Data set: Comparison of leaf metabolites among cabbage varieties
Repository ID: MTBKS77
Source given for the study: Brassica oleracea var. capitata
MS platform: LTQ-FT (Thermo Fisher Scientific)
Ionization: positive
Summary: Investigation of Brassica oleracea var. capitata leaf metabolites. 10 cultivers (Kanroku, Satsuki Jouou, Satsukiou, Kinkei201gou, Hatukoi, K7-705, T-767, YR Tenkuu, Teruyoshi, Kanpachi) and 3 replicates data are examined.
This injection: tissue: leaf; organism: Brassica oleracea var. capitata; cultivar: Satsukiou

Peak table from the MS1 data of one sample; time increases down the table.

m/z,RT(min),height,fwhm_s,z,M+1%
630.192,50.16,1.2e4,30,-,-
628.172,50.16,9.1e3,14,-,-
512.416,50.19,1.2e4,9,-,-
781.543,50.19,1.1e4,14,-,-
189.018,50.25,1.6e4,25,-,-
1114.845,50.28,1.0e4,13,-,-
1138.846,50.28,8.4e3,18,-,-
188.020,50.31,2.7e4,18,-,-
1340.839,50.31,2.3e4,31,1,94
266.232,50.34,1.6e4,23,-,-
1140.699,50.34,1.0e4,13,-,-
732.580,50.37,5.5e4,29,1,48
609.270,50.37,1.3e4,9,-,-
733.597,50.37,1.2e4,23,-,-
827.563,50.37,1.0e4,9,-,-
1444.056,50.37,9.9e3,13,-,-
1464.121,50.40,3.1e4,18,1,66
309.997,50.40,2.8e4,27,-,-
366.272,50.40,2.4e4,22,-,-
366.276,50.40,2.1e4,22,-,-
780.516,50.40,1.8e4,74,-,-
366.290,50.40,1.1e4,20,-,-
570.510,50.40,1.1e4,20,-,-
537.149,50.40,1.1e4,14,-,-
377.038,50.43,2.4e4,25,-,-
1146.754,50.43,1.4e4,18,-,-
1439.022,50.43,1.2e4,23,1,83
699.460,50.43,1.1e4,18,-,-
612.209,50.43,9.6e3,11,-,-
735.571,50.46,1.3e4,18,-,-
610.296,50.46,1.0e4,20,-,-
308.000,50.49,3.3e4,27,-,-
732.593,50.49,2.9e4,27,-,-
366.282,50.49,2.5e4,31,2,40
376.021,50.49,2.4e4,13,-,-
732.500,50.49,2.0e4,27,1,46
1119.654,50.49,1.5e4,87,-,-
1176.196,50.49,1.4e4,30,2,129
1442.038,50.49,1.1e4,22,1,111
1123.794,50.49,1.1e4,67,-,-
